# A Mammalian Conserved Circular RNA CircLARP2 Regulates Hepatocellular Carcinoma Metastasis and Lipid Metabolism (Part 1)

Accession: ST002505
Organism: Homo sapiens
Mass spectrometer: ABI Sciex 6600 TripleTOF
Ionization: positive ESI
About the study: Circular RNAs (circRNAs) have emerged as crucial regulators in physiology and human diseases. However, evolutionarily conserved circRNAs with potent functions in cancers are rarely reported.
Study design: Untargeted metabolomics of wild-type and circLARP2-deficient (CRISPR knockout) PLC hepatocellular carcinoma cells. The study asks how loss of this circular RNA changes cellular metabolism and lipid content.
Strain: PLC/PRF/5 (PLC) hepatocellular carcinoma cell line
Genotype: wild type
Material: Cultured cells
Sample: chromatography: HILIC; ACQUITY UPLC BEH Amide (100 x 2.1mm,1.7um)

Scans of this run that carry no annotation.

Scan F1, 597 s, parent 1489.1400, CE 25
1489.1375 4
747.5712 5
746.5682 5
743.5767 5
742.5732 5
185.0764 7
184.0728 100
86.0968 4

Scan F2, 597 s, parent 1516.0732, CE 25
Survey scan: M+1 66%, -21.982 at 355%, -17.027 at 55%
769.5731 3
768.5569 14
767.5760 5
766.5728 3
758.5669 2
748.5743 2
709.4761 4
627.5246 3
626.5211 5
625.5173 3
585.4842 5
386.2759 3
385.2727 4
186.0774 4
185.0764 12
184.0728 100
146.9814 4
86.0968 5

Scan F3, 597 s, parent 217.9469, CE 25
214.2702 17
214.2501 25
201.1299 16
201.1115 68
201.0762 47
200.1008 20
183.1019 28
174.0844 86
173.0804 34
159.0649 27
156.0735 100
155.0696 35
137.0961 24

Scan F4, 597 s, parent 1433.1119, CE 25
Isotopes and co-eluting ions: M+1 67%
1433.1102 4
717.5606 13
716.5575 13
576.5054 2
575.5027 3
185.0764 7
184.0728 100
86.0968 3

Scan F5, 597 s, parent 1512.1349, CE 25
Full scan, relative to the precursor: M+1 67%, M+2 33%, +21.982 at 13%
1512.1343 3
766.5724 11
746.5679 12
184.0728 100
86.0968 3

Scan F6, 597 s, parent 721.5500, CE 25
721.5584 5
186.0775 3
185.0765 17
184.0728 100
86.0968 3

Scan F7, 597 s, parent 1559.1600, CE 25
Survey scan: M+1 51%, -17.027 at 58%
1559.1599 2
793.5922 5
792.5887 5
767.5761 5
766.5730 5
185.0765 7
184.0728 100
86.0968 4

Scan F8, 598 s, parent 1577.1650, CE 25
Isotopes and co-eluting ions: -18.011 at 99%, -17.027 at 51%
1577.1710 3
793.5920 4
792.5882 4
785.5867 4
784.5834 4
185.0765 6
184.0728 100
86.0968 4

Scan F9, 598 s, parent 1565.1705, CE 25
1565.1660 3
819.6074 5
818.6039 5
747.5717 3
746.5683 3
185.0764 7
184.0728 100
86.0968 4

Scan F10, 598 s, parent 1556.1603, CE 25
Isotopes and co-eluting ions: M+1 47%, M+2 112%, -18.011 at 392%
1556.1603 3
810.5987 8
784.5837 3
772.5834 2
746.5681 8
184.0728 100
86.0968 4

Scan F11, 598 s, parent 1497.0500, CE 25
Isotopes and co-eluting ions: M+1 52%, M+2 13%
749.5334 3
748.5500 4
747.5714 3
608.5106 6
607.5077 7
386.2763 40
385.2727 100
365.2639 11
364.2602 42
279.2678 7
266.2838 4
186.0775 2
185.0766 6
184.0730 30
145.1010 2
135.1166 2
133.1010 3
131.0854 3
121.1012 4
119.0856 3
109.1013 2
107.0857 3
105.0701 3
95.0858 5
93.0702 5
91.0545 4
81.0703 5
79.0547 4

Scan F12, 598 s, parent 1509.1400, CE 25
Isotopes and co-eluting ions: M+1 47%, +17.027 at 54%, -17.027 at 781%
1509.1429 3
793.5921 5
792.5886 4
717.5609 4
716.5578 4
185.0765 7
184.0728 100
86.0968 4

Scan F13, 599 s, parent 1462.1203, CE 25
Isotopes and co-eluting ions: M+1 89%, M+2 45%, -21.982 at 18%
1462.1174 4
746.5677 13
716.5574 12
184.0728 100
86.0968 3

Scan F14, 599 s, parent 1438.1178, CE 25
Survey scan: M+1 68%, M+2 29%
1438.1179 4
746.5676 7
692.5575 13
184.0728 100
86.0968 3

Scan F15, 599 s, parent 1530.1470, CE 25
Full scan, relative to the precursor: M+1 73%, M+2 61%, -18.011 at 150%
1530.1438 4
784.5832 12
746.5680 11
184.0728 100
86.0968 3

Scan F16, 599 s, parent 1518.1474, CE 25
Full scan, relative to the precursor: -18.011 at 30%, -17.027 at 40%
1518.1434 4
772.5832 12
746.5677 12
184.0728 100
86.0968 4

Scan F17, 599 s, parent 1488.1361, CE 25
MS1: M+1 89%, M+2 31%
1488.1349 3
772.5834 3
746.5679 8
742.5729 7
716.5576 3
184.0728 100
86.0968 3

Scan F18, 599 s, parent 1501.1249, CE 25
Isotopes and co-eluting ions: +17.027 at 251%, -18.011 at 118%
1501.1356 4
785.5871 6
784.5831 5
717.5604 4
716.5576 5
185.0764 7
184.0728 100
86.0968 3

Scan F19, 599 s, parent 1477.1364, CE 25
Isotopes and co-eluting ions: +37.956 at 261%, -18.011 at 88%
1477.1340 4
785.5857 3
784.5823 3
693.5612 4
692.5575 5
185.0764 8
184.0728 100
86.0968 3

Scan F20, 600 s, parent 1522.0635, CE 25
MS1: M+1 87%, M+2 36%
774.5798 5
773.5866 6
772.5843 3
748.5552 3
747.5718 4
746.5684 2
633.5225 5
607.5076 4
390.2757 22
385.2724 100
364.2601 18
279.2676 3
186.0773 3
185.0764 12
184.0728 90
133.1009 2
131.0854 3
121.1011 3
119.0855 3
109.1012 2
107.0856 3
105.0700 2
95.0857 4
93.0701 4
91.0545 3
86.0968 2
81.0702 4
79.0546 3

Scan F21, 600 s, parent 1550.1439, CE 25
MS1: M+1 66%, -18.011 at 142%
1550.1494 2
804.5886 3
792.5883 4
784.5831 4
766.5724 4
758.5676 4
746.5679 2
184.0728 100
86.0967 4

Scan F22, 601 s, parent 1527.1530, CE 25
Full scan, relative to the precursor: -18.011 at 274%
1527.1512 3
811.6021 4
810.5989 3
785.5865 2
784.5834 2
717.5610 3
716.5577 3
638.5204 7
637.5173 7
386.2763 3
385.2727 5
185.0764 7
184.0728 100
86.0968 4

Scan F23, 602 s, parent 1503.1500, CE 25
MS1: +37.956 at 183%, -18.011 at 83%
1503.1515 4
785.5868 4
784.5840 3
719.5756 5
718.5720 6
185.0764 8
184.0728 100
86.0968 3

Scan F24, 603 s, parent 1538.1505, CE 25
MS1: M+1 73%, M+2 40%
1538.1510 3
792.5886 8
772.5833 3
766.5725 3
746.5681 8
184.0728 100
86.0968 4

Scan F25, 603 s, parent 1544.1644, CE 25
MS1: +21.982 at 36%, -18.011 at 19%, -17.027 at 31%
1544.1588 4
772.5831 22
184.0728 100
86.0968 4

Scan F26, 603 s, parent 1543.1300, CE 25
1543.1505 2
795.5707 4
794.5698 4
772.5834 5
769.5588 2
768.5543 3
611.4995 2
185.0764 7
184.0729 100
146.9814 4
86.0968 5

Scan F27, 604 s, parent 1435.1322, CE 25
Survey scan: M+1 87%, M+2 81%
1435.1270 4
719.5764 8
718.5725 9
717.5608 4
716.5577 4
185.0764 7
184.0728 100
86.0968 3

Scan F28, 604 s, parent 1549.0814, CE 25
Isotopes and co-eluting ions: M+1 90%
775.5705 4
774.5824 7
773.5882 6
772.5851 3
634.5265 7
633.5228 8
391.2793 12
390.2760 43
386.2764 38
385.2727 100
305.2830 3
292.2992 4
186.0774 5
185.0765 12
184.0729 81
133.1008 3
131.0853 3
121.1011 3
119.0855 4
109.1014 3
107.0857 3
105.0700 3
95.0858 5
93.0702 5
91.0546 4
86.0968 3
81.0703 5
79.0546 4

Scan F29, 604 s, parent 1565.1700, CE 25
1565.1685 3
793.5924 5
792.5888 5
773.5867 5
772.5836 5
185.0764 6
184.0728 100
86.0968 4

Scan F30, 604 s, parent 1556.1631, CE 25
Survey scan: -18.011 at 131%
1556.1605 4
810.5989 3
784.5833 9
772.5834 9
746.5681 3
184.0728 100
86.0968 4

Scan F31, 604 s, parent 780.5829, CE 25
780.5888 7
721.4729 3
639.5250 13
597.4841 6
184.0729 100
146.9815 4
86.0968 5

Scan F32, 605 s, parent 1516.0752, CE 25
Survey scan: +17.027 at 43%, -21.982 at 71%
774.5868 2
773.5865 3
772.5833 4
744.5864 5
743.5767 2
742.5701 3
601.5178 23
390.2758 5
385.2728 14
185.0764 8
184.0728 100
86.0968 3

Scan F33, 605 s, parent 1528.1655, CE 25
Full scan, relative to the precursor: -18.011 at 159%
1528.1609 3
810.5988 6
718.5724 10
198.0886 2
185.0764 3
184.0728 100
86.0968 4

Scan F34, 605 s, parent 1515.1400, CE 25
1515.1510 3
773.5865 5
772.5836 5
769.5911 2
743.5763 3
742.5725 3
185.0764 7
184.0728 100
86.0968 4

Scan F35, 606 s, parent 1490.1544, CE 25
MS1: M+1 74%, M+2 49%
1490.1475 4
772.5833 7
718.5724 12
184.0728 100
86.0967 3

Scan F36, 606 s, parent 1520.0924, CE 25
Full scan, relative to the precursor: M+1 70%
774.5890 3
773.5861 4
772.5837 7
747.5717 4
746.5688 6
185.0764 9
184.0728 100
86.0968 3

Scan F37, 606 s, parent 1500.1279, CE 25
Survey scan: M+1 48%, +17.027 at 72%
1500.1344 3
784.5829 7
758.5674 2
716.5573 7
198.0885 2
184.0728 100
86.0968 4

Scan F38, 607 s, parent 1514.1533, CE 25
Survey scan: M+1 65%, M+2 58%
1514.1516 3
772.5836 7
768.5882 4
746.5691 2
742.5729 5
198.0885 2
185.0765 3
184.0728 100
86.0968 4

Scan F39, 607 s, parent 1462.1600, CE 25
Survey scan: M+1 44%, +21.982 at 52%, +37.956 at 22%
1462.1453 4
744.5870 7
719.5762 2
718.5724 7
185.0763 5
184.0727 100
86.0967 3

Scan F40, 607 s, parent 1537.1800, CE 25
1537.1713 3
769.5912 5
768.5883 5
719.5764 2
718.5727 3
198.0885 2
185.0764 7
184.0728 100
86.0968 4

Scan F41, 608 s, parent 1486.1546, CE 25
1486.1537 4
768.5881 9
718.5726 9
198.0885 2
184.0728 100
86.0968 3

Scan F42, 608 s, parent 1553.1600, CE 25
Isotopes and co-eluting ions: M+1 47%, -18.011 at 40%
1553.1654 3
811.6037 3
810.6009 2
785.5868 2
769.5913 3
768.5883 4
743.5762 2
742.5726 2
198.0885 2
185.0764 7
184.0728 100
86.0968 4

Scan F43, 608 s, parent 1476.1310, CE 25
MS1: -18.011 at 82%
1476.1337 4
772.5833 3
758.5678 5
718.5728 8
704.5570 3
198.0886 2
184.0728 100
86.0968 3

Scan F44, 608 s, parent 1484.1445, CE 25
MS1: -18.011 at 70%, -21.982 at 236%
1484.1401 3
768.5880 7
742.5727 6
718.5726 4
716.5572 4
601.5182 2
184.0728 100
86.0968 4

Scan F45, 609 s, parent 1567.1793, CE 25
1567.1813 3
795.6061 7
794.6024 6
773.5870 3
772.5832 4
185.0764 7
184.0728 100
86.0967 4

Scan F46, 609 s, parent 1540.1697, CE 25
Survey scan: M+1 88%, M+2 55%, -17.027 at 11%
1540.1683 3
794.6031 3
772.5837 5
768.5882 9
198.0885 2
185.0764 3
184.0727 100
86.0967 4

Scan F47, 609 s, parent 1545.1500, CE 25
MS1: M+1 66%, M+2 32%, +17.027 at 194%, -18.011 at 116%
1545.1644 4
773.5868 11
772.5834 11
198.0886 2
185.0764 7
184.0728 100
86.0968 4

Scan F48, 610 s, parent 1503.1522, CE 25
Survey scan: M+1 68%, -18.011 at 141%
1503.1530 4
785.5867 3
784.5825 3
719.5761 4
718.5726 5
198.0885 2
185.0764 7
184.0728 100
86.0967 4

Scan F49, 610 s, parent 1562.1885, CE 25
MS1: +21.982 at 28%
1562.1827 2
794.6038 10
768.5885 9
198.0886 2
184.0728 100
86.0968 4

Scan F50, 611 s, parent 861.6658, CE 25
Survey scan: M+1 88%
185.0764 6
184.0728 100
86.0968 4

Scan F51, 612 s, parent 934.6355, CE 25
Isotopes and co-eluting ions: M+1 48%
657.5699 2
629.5486 100
395.3145 2
341.3043 52
286.9897 4
271.2416 4
267.2676 2
205.1946 5
135.1165 2
123.1169 2
121.1010 3
109.1013 4
107.0857 3
97.1013 2
95.0857 5
93.0702 4
85.1015 3
83.0860 2
81.0702 4
